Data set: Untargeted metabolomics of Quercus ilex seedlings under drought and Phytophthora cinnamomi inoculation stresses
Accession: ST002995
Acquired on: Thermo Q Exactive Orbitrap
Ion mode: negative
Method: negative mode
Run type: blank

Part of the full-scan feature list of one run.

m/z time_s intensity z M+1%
101.934 284 9.8e5 - -
112.990 285 2.1e6 - -
113.024 285 6.4e5 - -
222.916 285 2.3e5 - -
113.570 285 1.8e5 - -
96.960 285 7.2e5 - -
130.944 286 2.4e6 - -
112.417 286 3.0e5 - -
110.976 287 1.6e6 - -
117.929 288 2.3e6 - -
102.957 288 8.4e5 - -
113.558 289 3.5e5 - -
113.555 290 4.1e5 - -
112.419 290 3.9e5 - -
112.418 290 3.5e5 - -
161.045 290 2.1e6 - -
89.024 290 8.4e5 1 5
117.929 290 2.4e6 - -
163.004 290 1.8e5 - -
110.976 290 1.6e6 - -
130.944 291 2.7e6 - -
96.966 292 2.8e5 - -
353.896 292 2.9e5 - -
117.929 292 2.4e6 - -
96.960 293 7.1e5 - -
113.571 293 1.8e5 - -
101.941 293 1.7e5 - -
113.556 293 5.9e5 - -
112.419 293 5.8e5 - -
99.926 293 3.9e5 - -
130.944 293 2.7e6 - -
117.929 294 2.2e6 - -
131.071 294 9.5e5 - -
110.976 294 1.5e6 - -
130.944 295 2.7e6 - -
130.944 296 2.8e6 - -
113.024 296 6.2e5 - -
112.982 297 2.9e6 - -
112.420 297 4.1e5 - -
112.417 297 3.8e5 - -
102.957 297 6.4e5 - -
118.927 298 6.7e5 - -
116.924 298 1.6e5 - -
113.557 298 6.1e5 - -
112.419 298 5.9e5 - -
130.944 298 2.9e6 - -
112.416 299 2.9e5 - -
377.867 299 4.6e5 - -
117.929 300 2.5e6 - -
144.923 300 2.0e6 - -
184.957 300 1.9e5 - -
99.926 301 4.2e5 - -
102.957 302 8.2e5 - -
116.933 302 1.7e5 - -
110.976 302 1.6e6 - -
113.558 303 5.4e5 - -
112.418 303 5.4e5 - -
99.926 303 4.6e5 - -
110.976 304 1.9e6 - -
99.926 304 4.3e5 - -
116.933 304 1.7e5 - -
117.929 304 2.5e6 - -
130.944 305 3.0e6 - -
96.960 306 7.1e5 - -
116.933 306 1.6e5 - -
144.923 307 1.8e6 - -
110.976 307 1.6e6 - -
75.009 307 4.9e5 - -
130.944 307 3.1e6 - -
112.418 307 5.4e5 - -
101.934 308 1.1e6 - -
112.417 308 3.4e5 - -
113.556 308 5.5e5 - -
130.944 309 3.2e6 - -
118.927 309 5.6e5 - -
166.961 309 1.8e5 - -
110.976 310 1.7e6 - -
112.419 310 6.1e5 - -
113.571 310 1.8e5 - -
112.404 310 1.7e5 - -
99.926 310 4.4e5 - -
212.979 310 2.0e5 - -
117.929 310 2.6e6 - -
210.950 311 2.6e5 - -
112.420 311 5.2e5 - -
113.557 311 6.2e5 - -
99.926 311 4.2e5 - -
78.959 312 3.3e6 - -
116.933 312 1.6e5 - -
130.944 312 3.2e6 - -
89.024 313 8.6e5 - -
168.989 313 3.1e5 - -
102.957 313 7.5e5 - -
101.024 313 5.9e5 - -
113.557 313 5.2e5 - -
113.025 314 4.7e5 - -
118.927 314 6.3e5 - -
89.024 315 8.3e5 - -
112.990 315 2.0e6 - -
163.025 315 1.6e5 - -
113.024 317 6.5e5 - -
117.929 317 2.4e6 - -
110.976 317 1.8e6 - -
118.927 317 6.2e5 - -
112.990 318 2.0e6 - -
118.927 318 6.1e5 - -
144.923 319 2.1e6 - -
102.957 319 7.4e5 - -
303.913 319 5.6e5 - -
322.088 319 2.0e5 - -
284.090 319 1.9e5 - -
78.959 320 3.4e6 - -
117.929 320 2.6e6 - -
254.101 320 6.2e5 1 12
306.072 320 1.6e5 - -
113.557 320 4.2e5 - -
96.966 320 2.5e5 - -
75.009 320 5.1e5 - -
99.926 320 4.9e5 - -
207.012 321 1.7e5 - -
78.959 321 3.2e6 - -
112.972 322 2.3e5 - -
113.571 322 1.7e5 - -
352.903 322 4.3e5 - -
78.959 323 3.2e6 - -
117.929 323 2.6e6 - -
118.927 323 6.0e5 - -
99.926 323 4.6e5 - -
96.974 323 2.3e5 - -
78.959 323 2.9e6 - -
112.420 323 2.1e5 - -
159.066 325 1.5e5 - -
126.905 325 6.9e5 - -
113.558 325 3.6e5 - -
78.959 326 3.3e6 - -
102.957 326 9.0e5 - -
118.927 327 6.6e5 - -
266.882 327 2.8e5 - -
101.934 327 1.3e6 - -
144.923 328 2.0e6 - -
112.973 328 2.6e5 - -
113.011 328 1.6e5 - -
113.153 330 1.5e5 - -
112.819 330 2.6e5 - -
112.420 331 1.8e5 - -
117.929 331 2.6e6 - -
110.976 331 2.1e6 - -
96.960 331 5.4e5 - -
113.555 331 2.5e5 - -
118.927 331 6.7e5 - -
99.926 331 4.8e5 - -
112.819 331 2.4e5 - -
101.934 332 1.2e6 - -
113.153 332 1.6e5 - -
113.556 333 2.7e5 - -
96.966 333 2.3e5 - -
112.417 333 4.0e5 - -
101.934 335 1.3e6 - -
144.923 335 2.3e6 - -
112.418 335 7.7e5 - -
113.557 335 7.7e5 - -
116.933 336 1.8e5 - -
146.025 336 2.1e5 - -
118.927 337 7.1e5 - -
101.934 337 1.4e6 - -
173.082 338 8.7e5 1 10
89.024 339 8.8e5 - -
99.926 339 5.1e5 - -
306.898 339 2.9e5 - -
375.878 339 1.9e5 - -
144.923 339 2.2e6 - -
110.976 339 2.1e6 - -
112.417 339 2.8e5 - -
248.966 339 2.8e5 - -
112.419 340 4.2e5 - -
157.087 340 1.5e5 - -
151.040 341 8.3e5 - -
262.880 341 1.8e5 - -
117.929 341 2.7e6 - -
102.957 341 9.1e5 - -
113.558 341 4.4e5 - -
99.926 341 5.3e5 1 14
211.918 341 2.1e5 - -
346.886 341 1.6e5 - -
99.926 342 4.8e5 - -
112.994 342 3.5e5 - -
116.933 342 1.7e5 - -
112.420 343 3.6e5 - -
117.929 343 2.5e6 - -
118.927 343 6.1e5 - -
113.555 344 2.1e5 - -
112.417 344 3.5e5 - -
239.054 345 1.5e5 - -
118.927 346 5.7e5 - -
171.066 346 1.5e6 1 8
127.076 346 2.0e5 - -
89.024 347 9.1e5 - -
113.557 347 4.4e5 - -
112.417 347 4.4e5 - -
101.934 348 1.5e6 - -
113.024 348 6.5e5 - -
211.098 348 1.8e5 - -
329.838 348 1.5e5 - -
78.959 349 3.2e6 - -
112.819 349 2.9e5 - -
113.153 349 1.8e5 - -
144.923 349 2.3e6 - -
99.926 349 5.6e5 - -
110.976 349 2.3e6 - -
113.556 350 2.9e5 - -
113.557 351 3.5e5 - -
112.419 351 3.2e5 - -
78.959 352 3.3e6 - -
113.571 352 1.9e5 - -
118.927 352 6.8e5 - -
112.417 352 3.6e5 - -
300.999 352 2.2e5 - -
99.926 352 5.4e5 - -
112.990 353 2.1e6 - -
101.941 353 1.6e5 - -
118.927 354 6.5e5 - -
99.926 354 4.9e5 - -
113.558 355 4.5e5 - -
112.418 355 4.4e5 - -
99.926 355 4.9e5 - -
112.419 355 2.7e5 - -
78.959 355 3.2e6 - -
144.923 356 2.3e6 - -
101.934 356 1.6e6 - -
118.927 356 6.9e5 - -
117.929 356 2.6e6 - -
96.960 358 5.1e5 - -
110.976 358 2.2e6 - -
113.556 358 3.3e5 - -
99.926 359 5.6e5 - -
253.144 359 3.0e5 - -
227.093 359 3.4e5 - -
116.933 359 1.7e5 - -
117.929 360 2.5e6 - -
113.153 361 1.8e5 - -
118.927 362 6.3e5 - -
113.926 362 1.6e5 - -
112.998 362 1.9e5 - -
101.934 363 1.6e6 - -
99.926 363 5.8e5 - -
128.959 363 1.8e5 - -
116.933 363 1.8e5 - -
144.923 364 2.4e6 - -
113.556 364 3.3e5 - -
213.056 365 5.2e5 1 18
78.959 365 3.2e6 - -
101.934 365 1.7e6 - -
113.556 366 7.0e5 - -
112.419 366 7.0e5 - -
101.934 367 1.7e6 - -
117.929 367 2.8e6 - -
173.082 367 2.3e5 - -
144.923 368 2.4e6 - -
113.557 368 6.7e5 - -
112.418 368 6.5e5 - -
118.927 368 6.4e5 - -
112.946 368 3.1e5 - -
112.990 368 2.2e6 - -
399.849 368 1.7e5 - -
112.992 368 4.6e5 - -
116.932 369 1.7e5 - -
113.558 369 3.7e5 - -
113.571 370 1.7e5 - -
115.921 371 2.4e6 - -
116.933 372 1.8e5 - -
113.571 372 1.7e5 - -
78.959 373 3.0e6 - -
96.966 373 2.1e5 - -
117.929 374 2.5e6 - -
112.420 374 2.3e5 - -
118.927 374 6.8e5 - -
248.974 374 1.7e5 - -
261.134 375 3.5e5 - -
116.924 375 1.7e5 - -
113.558 375 4.5e5 - -
101.934 375 1.7e6 - -
113.557 376 5.7e5 - -
118.927 376 6.7e5 - -
248.973 376 1.5e5 - -
112.990 377 1.9e6 - -
113.024 377 7.9e5 - -
211.098 377 1.8e5 - -
89.024 377 9.5e5 - -
113.555 377 3.5e5 - -
116.933 377 1.6e5 - -
117.929 379 2.6e6 - -
113.559 379 2.1e5 - -
118.927 379 7.2e5 - -
248.974 380 1.7e5 - -
118.927 380 7.2e5 - -
99.926 380 5.9e5 - -
236.930 380 2.5e5 - -
112.418 381 4.5e5 - -
101.934 382 1.7e6 - -
116.933 382 1.9e5 - -
117.929 384 2.7e6 - -
113.571 384 1.7e5 - -
112.404 384 1.7e5 - -
99.926 384 5.3e5 - -
118.927 385 6.9e5 - -
275.038 386 1.5e5 - -
99.926 386 5.8e5 - -
101.934 388 1.8e6 - -
113.558 388 4.9e5 - -
112.420 388 2.6e5 - -
116.933 388 1.8e5 - -
113.555 389 2.9e5 - -
78.959 389 2.9e6 - -
116.933 389 2.0e5 - -
209.079 390 8.4e5 - -
112.419 390 2.8e5 - -
277.067 390 2.6e5 - -
307.056 390 1.5e5 - -
118.927 390 6.8e5 - -
145.087 390 6.6e5 1 10
117.929 391 2.9e6 - -
113.556 391 6.1e5 - -
112.418 391 6.0e5 - -
144.923 393 2.9e6 - -
171.103 394 9.7e5 - -
99.926 394 6.3e5 - -
112.421 394 2.5e5 - -
101.934 395 1.9e6 - -
115.921 395 3.0e6 1 5
185.082 395 1.8e5 - -
89.024 396 1.0e6 - -
279.085 396 2.3e5 - -
211.097 396 1.6e6 1 11
99.926 396 6.5e5 - -
167.108 396 1.7e5 - -
117.929 396 2.5e6 - -
99.926 397 5.7e5 - -
117.929 398 2.9e6 - -
144.923 398 2.6e6 - -
287.038 398 2.4e5 - -
112.418 398 5.7e5 - -
118.927 398 6.8e5 - -
197.963 399 1.1e6 - -
152.978 399 6.0e5 - -
113.555 399 2.7e5 - -
115.921 400 2.6e6 - -
161.036 400 2.3e5 - -
113.571 400 1.5e5 - -
116.933 401 1.7e5 - -
118.927 402 6.2e5 - -
117.929 403 2.6e6 - -
101.934 403 2.0e6 - -
99.926 403 6.7e5 - -
118.927 403 7.8e5 - -
467.836 403 1.5e5 - -
96.972 404 2.8e5 - -
113.153 404 1.8e5 - -
177.957 405 4.3e5 - -
112.419 405 2.6e5 - -
334.869 405 2.0e5 - -
99.926 405 6.9e5 - -
113.557 406 4.3e5 - -
112.972 406 2.5e5 - -
117.929 406 2.8e6 - -
78.959 406 2.7e6 - -
144.923 406 2.6e6 - -
216.013 406 5.7e5 - -
190.014 406 5.1e5 - -
113.012 406 2.1e5 - -
112.959 407 1.6e5 - -
112.417 408 3.0e5 - -
222.951 408 2.3e5 - -
101.934 408 2.1e6 - -
112.418 408 5.3e5 - -
78.959 410 2.6e6 - -
181.947 410 1.7e5 - -
193.952 411 4.1e5 - -
99.926 411 6.8e5 - -
113.556 412 7.7e5 - -
112.420 412 7.5e5 - -
117.929 412 2.8e6 - -
112.990 413 2.2e6 - -
116.933 413 1.7e5 - -
115.921 414 2.9e6 - -
144.923 414 2.7e6 - -
101.934 415 2.1e6 - -
99.926 415 7.0e5 - -
112.419 415 7.3e5 - -
214.145 416 3.7e5 - -
113.557 416 7.6e5 - -
99.926 417 6.7e5 - -
113.557 417 6.4e5 - -
89.024 417 9.0e5 - -
116.932 417 1.9e5 - -
112.419 418 6.6e5 - -
113.571 418 1.9e5 - -
117.929 418 2.9e6 - -
78.959 418 2.7e6 - -
112.416 418 1.7e5 - -
118.927 419 7.2e5 - -
